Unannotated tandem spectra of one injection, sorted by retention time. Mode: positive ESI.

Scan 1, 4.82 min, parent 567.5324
185.1646/999
326.2047/863
213.1611/465
229.1601/454
217.1394/441
245.1341/329
183.1476/289
408.1878/246
403.2218/224
537.8947/206

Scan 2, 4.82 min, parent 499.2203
405.1909/999
399.2044/234
399.8455/205
405.8595/157
405.8953/147
404.8569/139
427.1761/113
399.9086/110
175.1174/101
270.0175/101

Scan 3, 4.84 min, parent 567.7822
213.1610/999
185.1674/766
326.2101/685
514.5080/433
245.1321/373
166.0909/357
229.1554/304
217.1432/285
246.1345/283
226.1190/278

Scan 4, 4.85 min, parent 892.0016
292.1297/999
169.1377/882
421.1683/700
181.0975/680
155.0847/564
197.1281/415
202.0840/408
342.2441/380
421.2014/371
730.3690/308

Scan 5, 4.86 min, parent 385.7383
298.2119/999
199.1455/583
171.1506/552
195.1095/300
279.1628/256
342.1857/219
376.2226/216
184.1380/214
172.1549/207
296.1954/182

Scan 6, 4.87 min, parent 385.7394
199.1441/999
184.1378/790
171.1503/625
169.1370/576
298.2103/392
167.1201/277
324.1898/277
197.1309/226
298.2579/226
296.1971/219

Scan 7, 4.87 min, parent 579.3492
147.0777/999
260.1556/963
478.2709/588
393.2391/453
233.1380/312
211.1445/273
365.2157/250
183.1451/248
479.2746/207
347.1852/200

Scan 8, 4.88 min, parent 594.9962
292.1322/999
183.1489/836
169.1365/782
342.2451/714
421.1739/690
181.0990/448
197.1270/367
365.6924/331
293.1354/329
227.1031/323

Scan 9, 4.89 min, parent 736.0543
326.2083/999
231.1686/780
229.1539/640
185.1678/269
155.0869/262
327.2069/257
213.1634/219
169.1361/210
576.3698/201
597.3631/164

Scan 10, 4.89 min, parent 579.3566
147.0776/999
260.1639/569
393.2325/479
295.1440/369
365.1845/316
394.2074/297
478.2710/261
478.3377/259
324.2313/240
233.1393/234

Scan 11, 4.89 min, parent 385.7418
199.1453/999
195.1163/447
298.2139/413
171.1501/377
296.1968/297
184.1447/253
197.1499/243
279.1709/243
297.1974/217
294.1842/209

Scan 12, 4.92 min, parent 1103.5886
169.1360/999
155.0834/783
259.1079/652
289.1203/399
244.0992/385
214.0855/357
183.1520/352
197.1293/350
181.0972/319
995.5344/262

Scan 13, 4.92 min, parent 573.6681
231.1686/999
169.1345/799
258.1091/459
197.1266/286
155.0837/265
213.0889/211
195.0791/192
212.1212/187
367.2322/169
417.2309/153

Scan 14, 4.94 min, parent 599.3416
473.2707/999
169.1370/367
230.1134/303
197.1282/276
474.2753/270
296.1950/188
331.1594/177
376.2196/168
395.2632/146
475.2768/132

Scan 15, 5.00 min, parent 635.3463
292.1286/999
231.1681/740
181.1012/635
169.1388/596
421.1733/460
635.3551/446
275.1022/425
421.2087/312
155.0824/292
258.1093/290

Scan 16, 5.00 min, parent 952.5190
181.0983/999
952.5127/701
169.1331/464
202.0897/428
228.1295/428
217.1283/391
183.1483/378
155.0862/352
689.3602/334
503.3052/321

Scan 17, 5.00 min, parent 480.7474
292.1306/999
181.0990/981
421.1750/661
295.1478/575
275.0993/290
326.1731/285
258.1090/239
227.1138/233
293.1285/232
169.1345/231

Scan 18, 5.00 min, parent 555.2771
223.1084/999
219.1481/723
247.1469/688
471.2303/664
227.1026/619
326.1720/320
245.1272/265
472.2371/256
217.1294/250
473.2332/227

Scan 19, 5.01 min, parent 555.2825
223.1080/999
219.1479/530
247.1434/404
227.1028/366
326.1667/298
217.1395/239
326.1985/196
318.1741/190
471.2327/189
245.1224/158

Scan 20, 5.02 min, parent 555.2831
223.1080/999
219.1503/431
247.1457/409
326.1714/283
471.2218/218
227.0998/181
224.1092/167
245.1269/163
217.1395/141
318.1838/119

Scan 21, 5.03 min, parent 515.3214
478.2710/999
393.2366/742
342.2360/678
233.1444/667
365.1925/661
211.1515/619
393.7397/499
479.2707/358
183.1481/345
200.1380/334

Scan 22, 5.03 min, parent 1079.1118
230.1418/999
169.1353/737
327.1740/652
441.3070/648
194.1171/622
183.1454/616
155.0841/542
642.2824/398
181.0985/377
217.1321/372

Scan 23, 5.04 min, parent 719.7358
231.1708/999
169.1356/876
183.1522/620
327.1664/515
245.1133/463
357.1824/413
244.1011/369
230.1420/330
211.1495/323
194.1153/284

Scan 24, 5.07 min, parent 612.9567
230.1138/999
150.0588/779
169.1335/529
331.1574/352
213.0909/309
227.0946/221
197.1284/187
195.0813/179
314.0760/168
231.1075/160

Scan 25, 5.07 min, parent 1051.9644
227.1026/999
217.1329/731
199.1083/655
491.2462/631
183.1510/496
169.1374/465
245.1293/459
169.1014/392
735.3757/302
198.1242/277

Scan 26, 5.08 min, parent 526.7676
166.0870/999
219.1495/585
227.0983/518
217.1335/444
471.2272/403
247.1554/366
265.1567/355
326.1733/249
245.1370/236
219.1739/189

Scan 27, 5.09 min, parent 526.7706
166.0869/999
227.1076/624
219.1504/477
247.1413/437
326.1706/417
471.2313/397
265.1578/326
245.1292/320
217.1313/310
316.1594/260

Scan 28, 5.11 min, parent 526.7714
166.0875/999
227.1034/462
471.2235/428
265.1546/368
247.1445/361
219.1501/338
326.1738/336
245.1285/272
217.1352/213
491.2521/171

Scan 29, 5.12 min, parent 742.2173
166.0873/999
227.1021/839
265.1590/459
183.1207/401
326.1750/401
199.1076/323
471.2347/294
167.0927/283
231.1210/283
245.1255/270

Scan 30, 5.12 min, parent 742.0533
166.0876/999
227.1019/624
228.1411/397
471.2214/378
199.1062/362
251.1497/332
231.1280/321
228.1737/308
245.1317/292
244.0956/286

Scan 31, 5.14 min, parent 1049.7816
231.1721/999
169.1370/945
197.1284/886
217.1395/873
226.1190/826
310.2126/769
227.1068/665
199.1122/628
201.1242/604
735.3559/592

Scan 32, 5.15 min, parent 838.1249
245.1155/999
217.1329/219
227.1069/188
340.1510/188
183.1492/167
226.1256/158
583.3209/156
653.3640/153
167.1178/148
231.1226/148

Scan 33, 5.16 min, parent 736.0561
231.1683/999
178.0884/551
169.1334/346
155.0891/301
307.1299/261
441.3005/239
311.2215/235
603.0087/231
342.1470/192
365.2267/192

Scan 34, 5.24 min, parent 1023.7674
169.1339/999
173.1304/810
183.1506/665
231.1709/589
226.1163/579
211.1435/469
216.1017/422
197.1313/374
198.1274/341
201.1214/333

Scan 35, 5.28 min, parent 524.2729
219.0798/999
245.1903/604
183.1526/419
171.0807/387
339.1988/280
410.2550/214
247.0679/181
155.0899/179
347.1650/176
347.1947/175

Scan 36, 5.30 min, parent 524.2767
171.0775/999
219.0800/933
183.1542/846
339.1997/793
410.2397/683
245.1824/583
344.1275/448
247.0713/408
340.2045/295
261.1564/266

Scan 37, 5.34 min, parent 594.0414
200.1385/999
356.0701/330
291.1631/316
183.1168/283
258.1395/273
505.0216/219
228.1325/216
520.2664/214
232.1818/211
233.1588/211

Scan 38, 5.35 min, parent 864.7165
473.2760/999
169.1353/804
862.4816/602
861.9708/577
862.9937/454
231.1733/414
183.1488/366
217.1359/338
474.2750/328
197.1296/281

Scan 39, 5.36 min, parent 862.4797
169.1343/999
862.4747/879
155.0831/708
183.1516/651
231.1711/524
473.2731/512
437.2011/362
211.1427/339
441.3072/328
167.0820/242

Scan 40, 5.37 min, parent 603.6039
603.6056/999
219.0792/474
182.0828/326
183.1543/319
295.1686/290
339.2035/278
171.0767/265
392.2509/177
394.1365/155
593.6294/146

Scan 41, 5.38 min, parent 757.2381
185.1658/999
213.1593/590
197.1302/372
231.1646/372
226.1184/339
169.1388/334
233.1258/239
155.0792/225
183.1552/178
227.1058/166

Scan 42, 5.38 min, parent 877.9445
169.1350/999
877.9496/894
183.1499/449
535.2275/377
447.1363/283
170.1393/275
227.1075/273
197.1252/265
366.1464/253
217.1344/247

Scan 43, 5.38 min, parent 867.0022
473.2724/999
474.2757/335
211.1463/176
169.1338/165
183.1511/151
195.1148/128
226.1166/125
155.1147/118
308.2010/114
217.1355/113

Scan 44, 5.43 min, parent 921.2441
197.1293/999
173.1317/902
169.1373/856
183.1507/600
155.0878/595
217.1336/547
211.1422/514
216.0970/503
342.1861/455
245.1293/391

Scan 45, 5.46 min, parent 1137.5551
183.1487/999
169.1376/915
217.1351/887
197.1282/851
226.1207/803
211.1452/688
155.0850/490
227.1055/482
201.1271/458
230.1163/437

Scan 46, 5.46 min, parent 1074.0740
211.1422/999
169.1366/975
183.1512/945
217.1348/911
197.1271/903
226.1198/767
245.1233/635
199.1055/603
173.1265/576
475.2233/567

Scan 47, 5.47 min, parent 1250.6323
226.1190/999
211.1445/809
183.1505/783
169.1354/707
235.1136/642
199.0705/617
216.1029/615
367.2301/585
231.0964/570
181.0966/565

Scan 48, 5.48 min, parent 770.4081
231.1730/999
261.1588/679
233.1707/526
183.1517/463
169.1358/445
181.1004/312
155.0848/287
441.3053/201
211.1459/196
232.1740/192

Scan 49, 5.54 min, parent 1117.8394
226.1180/999
169.1360/839
211.1431/775
197.1294/747
183.1534/609
231.1728/608
217.1328/585
235.1181/544
198.1263/537
155.0814/493

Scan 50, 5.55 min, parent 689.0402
187.1079/999
617.6973/418
215.1076/354
197.1270/300
617.6627/234
402.1964/231
618.3634/224
605.2869/213
442.2614/191
611.6653/191

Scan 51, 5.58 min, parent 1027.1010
183.1524/999
169.1346/985
211.1474/724
231.1707/680
226.1181/675
173.1311/621
216.0985/600
197.1297/566
217.1332/536
198.1274/521

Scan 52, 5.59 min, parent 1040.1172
226.1208/999
183.1523/904
169.1355/805
211.1456/741
198.1238/629
173.1293/584
216.0967/489
197.1309/444
231.1693/442
217.1342/440

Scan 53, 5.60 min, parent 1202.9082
169.1336/999
183.1493/854
231.1684/828
441.3137/785
730.9598/731
198.1238/619
197.1272/613
211.1407/587
226.1238/567
480.2177/484

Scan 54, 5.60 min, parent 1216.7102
211.1422/999
183.1501/962
169.1348/852
226.1194/766
197.1301/733
181.0983/566
217.1329/511
441.3072/479
171.0786/388
155.0868/385

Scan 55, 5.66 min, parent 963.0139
183.1502/999
169.1321/849
173.1293/758
197.1282/677
226.1197/651
181.0970/628
231.1693/525
201.1228/467
217.1360/467
187.1489/466

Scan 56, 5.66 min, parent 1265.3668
245.1159/999
183.1489/481
169.1338/392
217.1373/378
211.1457/320
226.1182/298
583.3278/295
201.1228/289
197.1286/232
313.1516/188

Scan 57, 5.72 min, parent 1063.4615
183.1482/999
226.1191/913
211.1443/679
169.1358/676
187.1480/564
235.1175/533
231.1733/497
197.1311/464
217.1316/458
155.0844/457

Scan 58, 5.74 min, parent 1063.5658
226.1192/999
169.1349/923
183.1522/820
187.1441/820
215.1394/539
197.1285/493
211.1465/464
235.1194/414
217.1366/403
155.0856/376

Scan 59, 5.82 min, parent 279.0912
201.0487/999
219.0552/271
173.0542/232
202.0501/223
183.0341/134
233.0756/97
154.0868/77
182.8962/74
221.1640/64
150.9963/61

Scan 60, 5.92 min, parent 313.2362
169.8860/999
154.9699/940
172.9799/791
201.8294/731
259.1723/731
225.1814/716
267.0380/716
172.8710/701
180.9252/701
225.2443/701

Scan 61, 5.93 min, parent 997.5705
169.1358/999
155.0839/863
183.1523/845
404.1828/579
211.1428/457
231.1699/423
192.1060/349
729.3771/349
239.1518/329
441.3012/329

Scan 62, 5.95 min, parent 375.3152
270.2403/999
218.8643/123
226.2146/105
271.2459/103
236.8736/57
272.2534/54
237.0591/52
180.8856/49
211.0406/43
223.8921/41

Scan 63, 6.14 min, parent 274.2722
274.2740/999
256.2624/387
230.2497/143
191.8723/92
257.2580/71
218.8717/70
208.9437/67
173.1252/62
187.1063/60
150.9222/57

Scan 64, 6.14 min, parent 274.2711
274.2749/999
256.2622/461
230.2475/252
212.2303/214
257.2655/140
198.8771/113
160.9900/99
179.8731/85
208.8624/71
232.2582/71

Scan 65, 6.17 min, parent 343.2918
240.2336/999
183.1714/193
241.2340/184
161.0870/77
191.1145/76
213.9053/75
208.9248/71
240.8769/65
206.8864/63
174.1337/62

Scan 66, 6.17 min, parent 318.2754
219.1744/999
220.1797/121
203.1412/111
192.8442/93
198.8528/59
203.1686/57
220.8480/46

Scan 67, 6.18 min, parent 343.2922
240.2320/999
240.2726/135
241.2295/118
183.1947/86
201.9400/74
174.8953/63
195.0082/63
238.8405/63
258.0875/59
178.9310/57

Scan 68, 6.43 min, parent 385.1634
257.0452/999
239.0370/749
349.1442/714
237.0564/693
385.1615/684
271.0605/642
275.0527/567
350.1544/450
241.0572/369
259.0656/348

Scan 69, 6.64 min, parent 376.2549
376.2569/999
292.2062/730
302.1874/586
293.1815/392
275.1889/311
208.1499/263
306.9665/226
209.1271/170
156.9980/153
229.9070/147

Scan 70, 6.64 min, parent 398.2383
398.2349/999
192.9817/217
160.1246/139
175.9106/123
217.9431/121
204.8454/119
289.8825/112
213.0402/110
269.9297/110
370.8688/110

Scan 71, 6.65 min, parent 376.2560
376.2610/999
292.1998/812
293.1848/604
302.1846/552
209.1292/278
218.1336/227
333.1571/181
168.9387/148
189.0628/142
302.2474/142

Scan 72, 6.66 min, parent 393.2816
376.2590/999
293.1779/185
377.2588/183
292.2077/175
302.1897/108
209.1291/98
236.9474/55
218.1386/51
220.8591/46
145.9577/43

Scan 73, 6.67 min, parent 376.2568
302.1964/999
292.1990/869
209.1315/679
293.1860/594
293.2036/560
303.1886/373
275.1825/233
276.1773/224
184.9864/217
208.1437/199

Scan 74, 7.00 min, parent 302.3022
302.3043/999
284.2986/501
285.2997/94
258.2706/88
144.9821/70
208.8857/69
163.8802/66
172.8659/65
203.9043/64
181.0306/63

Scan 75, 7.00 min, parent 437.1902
437.1904/999
274.8354/174
228.9400/146
156.9743/130
222.8026/130
199.1329/115
187.8510/109
175.0267/107
270.9448/105
270.8143/104

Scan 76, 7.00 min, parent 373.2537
373.2495/999
184.9517/289
218.8671/255
188.8764/244
201.8755/241
236.8934/241
200.8702/180
180.8905/178
163.1502/175
217.0712/175

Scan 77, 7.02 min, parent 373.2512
373.2542/999
218.8654/209
268.2634/112
236.8841/96
190.8717/76
271.0966/73
299.0563/72
173.8811/67
227.8754/63
161.0081/62

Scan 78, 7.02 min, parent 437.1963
295.8640/999
271.0692/747
282.3220/747
180.9333/625
320.3929/595
226.8627/585
336.8137/585
327.0244/575
338.0481/565
192.9071/555

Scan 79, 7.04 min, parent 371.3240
268.2644/999
218.8722/220
269.2642/168
236.8750/165
325.3166/76
219.8708/67
258.8934/65
226.8834/64
160.9926/63
236.9068/56

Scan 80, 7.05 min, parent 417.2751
270.2402/999
160.0081/971
178.0104/675
158.0056/480
270.8296/351
195.9880/346
338.8385/346
270.9970/335
158.9903/318
215.8437/313

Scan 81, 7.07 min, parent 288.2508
227.1980/999
270.2513/469
226.2167/403
146.0004/305
228.1998/249
172.0048/185
200.8721/185
272.9731/148
179.9232/141
187.9778/141

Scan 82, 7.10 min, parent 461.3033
461.3062/999
229.0301/89
158.8886/82
301.1026/81
177.0028/80
197.1187/75
315.8149/75
251.9129/74
283.9103/74
234.9951/72

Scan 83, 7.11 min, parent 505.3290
332.9545/999
280.7794/847
401.8607/835
487.3238/822
263.9343/809
401.9076/809
195.9112/797
344.8621/772
345.0584/759
310.8120/746

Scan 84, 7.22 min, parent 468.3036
184.0751/999
185.0822/126
330.8467/115
184.9839/110
206.8661/98
305.8146/93
328.8400/93
275.7979/90
291.8388/89
229.8405/84

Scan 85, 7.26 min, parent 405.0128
149.0617/999
150.0646/169
145.9896/140
259.1327/135
257.1192/117
277.1422/81
239.1105/74
241.1229/71
239.0035/69
180.8431/66

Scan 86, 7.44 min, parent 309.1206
179.0528/999
151.0221/413
155.0177/348
153.0360/324
150.9959/288
180.0596/205
243.0648/196
165.0104/193
223.0449/167
159.0073/155

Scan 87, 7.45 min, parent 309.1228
179.0538/999
155.0204/549
150.9953/327
153.0372/321
151.0206/312
263.0877/192
167.0227/171
225.0584/161
227.0736/161
165.0108/158

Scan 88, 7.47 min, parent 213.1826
149.9395/999
163.9562/380
154.0055/206
151.9375/149
163.9820/119
182.9876/114
194.0417/114
159.9999/112
209.0620/99
154.9590/97

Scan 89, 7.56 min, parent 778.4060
313.2738/999
532.3055/470
514.2839/274
152.0749/252
220.0342/183
188.0939/166
314.2736/152
532.3702/140
562.3501/126
533.2985/125

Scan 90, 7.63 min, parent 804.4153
339.2879/999
340.2902/241
220.0333/220
152.0768/69
250.0528/66
268.0681/48
337.2638/45
356.2041/45
310.3276/42
744.2087/40

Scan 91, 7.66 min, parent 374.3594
150.1154/999
374.3618/692
218.8681/496
330.3367/297
201.8653/242
254.8866/235
236.8831/188
151.1205/163
353.1653/142
190.8909/131

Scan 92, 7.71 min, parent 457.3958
457.3996/999
398.3277/812
158.0873/563
380.3158/347
399.3250/195
381.3221/133
336.3417/76
362.8174/72
220.8549/68
286.1825/57

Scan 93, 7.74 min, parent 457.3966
457.3964/999
158.0807/790
398.3186/414
217.1443/197
399.3332/184
380.3098/167
325.3278/151
217.9857/144
153.9265/132
359.0239/130

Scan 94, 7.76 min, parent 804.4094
339.2872/999
558.3147/675
152.0756/467
340.2919/326
558.3619/298
559.3323/250
220.0348/201
588.3168/164
250.0558/148
540.3293/138

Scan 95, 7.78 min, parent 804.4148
339.2852/999
558.3207/826
152.0717/417
340.2900/309
559.3359/309
188.0901/170
540.3128/139
570.3292/129
152.1050/98
540.3788/93

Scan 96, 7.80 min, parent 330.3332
330.3362/999
190.8733/734
312.3344/555
208.8842/445
200.8689/301
228.8723/274
201.8603/225
218.8779/203
172.8647/199
214.8767/172

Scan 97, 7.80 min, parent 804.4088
339.2935/999
152.0694/793
558.3141/717
340.2931/358
559.3204/327
540.3120/298
188.0929/257
588.3242/251
170.0834/245
294.0700/226

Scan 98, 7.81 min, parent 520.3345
184.0739/999
337.2754/195
367.3543/83
267.0020/81
378.9561/81
208.8477/79
227.9020/77
158.9931/76
307.3318/76
393.2749/76

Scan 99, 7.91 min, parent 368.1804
309.1483/999
307.1361/933
327.1604/731
305.1232/365
325.1482/340
179.0497/335
339.1659/256
326.1615/189
308.1356/175
151.0182/168

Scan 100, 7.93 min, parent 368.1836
307.1337/999
327.1585/924
309.1512/675
325.1414/593
341.1740/367
305.1219/362
339.1607/271
310.1543/263
308.1358/240
308.1564/220

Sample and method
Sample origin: Pseudomonas psychrophila
Strain: JB418
Method: Bruker compact qTOF, 90% methanol
Extract: acetonitrile
Medium: 10% cheese curd agar
Data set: 20200311 Pseudomonas psychrophila sp JB418 MS2
Repository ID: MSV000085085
